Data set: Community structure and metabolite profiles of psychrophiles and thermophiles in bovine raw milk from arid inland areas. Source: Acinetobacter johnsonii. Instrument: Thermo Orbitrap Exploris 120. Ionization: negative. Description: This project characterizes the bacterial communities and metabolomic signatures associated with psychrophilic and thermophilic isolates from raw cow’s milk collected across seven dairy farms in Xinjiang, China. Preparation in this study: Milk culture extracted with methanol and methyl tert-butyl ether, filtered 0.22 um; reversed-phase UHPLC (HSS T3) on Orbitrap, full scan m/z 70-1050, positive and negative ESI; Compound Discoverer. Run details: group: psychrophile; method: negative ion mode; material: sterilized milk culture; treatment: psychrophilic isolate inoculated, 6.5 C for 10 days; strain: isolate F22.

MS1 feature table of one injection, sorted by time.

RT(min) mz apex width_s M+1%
5.87 280.237 2.9e4 3 -
5.87 138.890 2.5e4 5 -
5.87 611.117 2.4e4 3 -
5.87 615.012 2.4e4 3 -
5.87 382.989 2.3e4 2 -
5.87 213.964 2.3e4 2 -
5.87 115.004 1.8e4 2 -
5.87 299.027 6.2e4 2 -
5.87 353.216 5.7e4 7 -
5.87 562.308 3.4e4 7 -
5.87 377.086 2.9e4 9 -
5.87 375.079 2.8e4 2 -
5.87 112.988 2.6e4 4 -
5.87 137.987 2.1e4 3 -
5.88 656.113 1.4e5 3 26
5.88 457.026 1.2e5 34 -
5.88 629.094 8.1e4 3 -
5.88 711.053 6.1e4 3 -
5.88 142.929 6.0e4 4 -
5.88 389.292 5.7e4 5 -
5.88 661.147 2.3e4 3 -
5.88 727.068 2.3e4 2 -
5.88 309.208 7.2e4 3 -
5.88 578.051 6.1e4 28 -
5.88 756.593 3.3e4 2 -
5.88 751.374 3.1e4 6 -
5.88 349.009 2.6e4 8 -
5.89 739.048 7.8e4 3 -
5.89 355.224 2.4e4 2 -
5.89 329.153 1.7e4 2 -
5.89 381.208 3.4e4 10 -
5.89 114.056 2.5e4 6 -
5.89 510.172 2.1e4 3 -
5.90 435.253 4.4e4 8 -
5.90 283.228 2.6e4 3 -
5.90 767.118 2.2e4 4 -
5.90 848.601 2.0e4 1 -
5.90 312.255 1.8e4 3 -
5.90 323.223 7.2e4 3 -
5.90 179.108 5.5e4 3 -
5.90 242.083 4.4e4 2 -
5.90 303.234 3.9e4 16 -
5.90 565.317 2.8e4 4 -
5.90 399.276 2.7e4 4 -
5.90 200.859 2.7e4 3 -
5.91 617.359 8.2e4 3 -
5.91 345.032 5.7e4 3 -
5.91 801.308 4.9e4 3 -
5.91 397.159 4.3e4 4 -
5.91 697.482 2.9e4 11 -
5.91 138.971 2.8e4 1 -
5.91 744.555 2.7e4 6 -
5.91 749.452 2.7e4 3 -
5.91 325.239 2.0e4 2 -
5.91 198.989 2.0e4 2 -
5.91 597.133 2.0e4 3 -
5.91 407.188 6.5e4 4 -
5.91 657.013 2.5e4 6 -
5.92 592.100 9.4e4 3 -
5.92 819.318 6.9e4 3 48
5.92 513.166 2.3e4 2 -
5.92 194.856 2.0e4 1 -
5.92 661.384 5.8e4 2 -
5.92 348.012 3.9e4 17 -
5.92 647.041 3.8e4 6 -
5.92 701.513 3.3e4 4 -
5.92 829.581 3.2e4 4 -
5.92 237.917 3.0e4 7 -
5.92 142.051 2.4e4 4 -
5.92 138.890 2.3e4 2 -
5.93 297.048 5.3e4 8 -
5.93 565.081 4.0e4 3 -
5.93 424.179 3.1e4 2 -
5.93 789.551 2.6e4 2 -
5.93 861.641 2.5e4 3 -
5.93 423.182 2.2e4 2 -
5.93 425.054 1.0e5 3 29
5.93 452.073 7.4e4 3 -
5.93 554.180 4.1e4 12 -
5.93 802.308 3.7e4 2 -
5.93 582.034 2.6e4 3 -
5.93 955.189 3.3e4 5 -
5.93 705.412 2.6e4 2 -
5.93 183.030 2.4e4 6 -
5.93 166.051 2.3e4 5 -
5.93 473.244 2.2e4 3 -
5.94 389.077 5.4e4 3 -
5.94 510.103 3.0e4 7 -
5.94 194.901 2.7e4 9 -
5.94 325.239 2.5e4 3 -
5.94 639.284 2.0e4 2 -
5.94 653.303 9.5e4 2 -
5.94 397.203 5.1e4 19 -
5.94 930.612 3.3e4 4 -
5.94 433.193 2.8e4 7 -
5.94 196.985 2.7e4 7 -
5.94 855.598 2.7e4 8 -
5.94 273.973 2.7e4 7 -
5.94 811.340 2.2e4 3 -
5.95 386.165 1.5e5 2 -
5.95 803.061 1.1e5 2 -
5.95 612.379 1.0e5 4 47
5.95 341.180 9.7e4 3 -
5.95 570.135 6.4e4 2 -
5.95 322.216 6.2e4 2 -
5.95 554.148 4.6e4 8 -
5.95 291.198 4.6e4 3 -
5.95 522.067 4.5e4 20 -
5.95 679.565 2.4e4 2 -
5.95 531.119 2.0e4 4 -
5.95 720.126 1.0e5 2 -
5.95 599.322 6.1e4 3 -
5.95 433.318 5.8e4 5 -
5.95 775.065 4.5e4 3 -
5.95 403.307 2.9e4 8 -
5.95 539.129 2.5e4 2 -
5.96 325.019 5.1e4 30 -
5.96 112.955 3.3e4 4 -
5.96 645.382 3.0e4 9 -
5.96 185.082 2.7e4 3 -
5.96 648.355 2.7e4 4 -
5.96 666.103 2.1e4 3 -
5.96 468.124 2.1e4 5 -
5.96 576.187 9.0e4 29 47
5.96 693.106 4.9e4 2 -
5.96 545.080 3.3e4 7 -
5.96 309.157 3.2e4 1 -
5.96 731.544 2.9e4 2 -
5.97 647.316 4.2e4 2 -
5.97 731.582 2.5e4 2 -
5.97 146.922 2.3e4 2 -
5.97 799.312 8.0e4 2 -
5.97 817.323 7.0e4 2 65
5.97 113.025 2.9e4 8 -
5.97 632.172 2.6e4 3 -
5.98 551.129 6.1e4 3 -
5.98 231.140 3.8e4 3 -
5.98 563.067 2.6e4 3 -
5.98 491.268 1.6e5 3 33
5.98 527.245 6.6e4 2 -
5.98 801.310 3.6e4 2 -
5.98 118.933 2.8e4 5 -
5.98 377.305 2.7e4 3 -
5.98 376.308 2.6e4 6 -
5.98 605.044 2.5e4 2 -
5.98 257.070 2.3e4 5 -
5.99 537.273 8.7e4 2 -
5.99 876.508 4.3e4 15 -
5.99 669.087 3.6e4 3 -
5.99 384.357 3.4e4 16 -
5.99 341.271 3.2e4 2 -
5.99 419.051 2.3e4 3 -
5.99 449.175 6.9e4 5 -
5.99 540.077 5.2e4 10 -
5.99 257.213 4.9e4 5 -
5.99 629.094 4.7e4 3 -
5.99 814.436 3.2e4 5 -
5.99 790.599 3.2e4 2 -
5.99 451.171 3.0e4 4 -
5.99 829.581 2.8e4 5 -
5.99 497.052 2.8e4 7 -
5.99 138.971 2.6e4 3 -
5.99 448.221 2.1e4 3 -
6.00 646.362 9.8e4 4 48
6.00 527.093 3.7e4 18 -
6.00 711.053 3.7e4 3 -
6.00 367.232 3.0e4 7 -
6.00 539.128 2.4e4 2 -
6.00 875.675 2.3e4 2 -
6.00 551.195 2.3e4 2 -
6.00 638.290 2.1e4 2 -
6.00 625.075 2.0e4 1 -
6.00 352.144 9.1e4 2 -
6.00 477.344 7.5e4 5 -
6.00 102.932 6.5e4 62 -
6.00 743.437 5.7e4 3 -
6.00 413.198 5.3e4 10 -
6.00 754.547 4.4e4 2 -
6.00 795.553 4.4e4 9 -
6.00 866.540 3.7e4 3 -
6.00 533.229 3.5e4 4 -
6.00 733.407 2.9e4 2 -
6.00 280.237 2.6e4 5 -
6.00 473.243 2.5e4 3 -
6.00 747.524 2.4e4 1 -
6.01 656.113 7.8e4 4 39
6.01 744.554 4.1e4 6 -
6.01 273.892 2.7e4 2 -
6.01 373.064 3.1e4 4 -
6.01 173.041 2.5e4 4 -
6.02 784.138 8.3e4 2 -
6.02 757.119 5.0e4 2 -
6.02 425.054 4.7e4 3 -
6.02 401.172 4.6e4 1 -
6.02 541.077 3.3e4 23 -
6.02 739.048 3.0e4 3 -
6.02 118.933 2.8e4 4 -
6.02 867.074 7.5e4 3 -
6.02 579.332 6.2e4 4 -
6.02 839.078 2.9e4 1 -
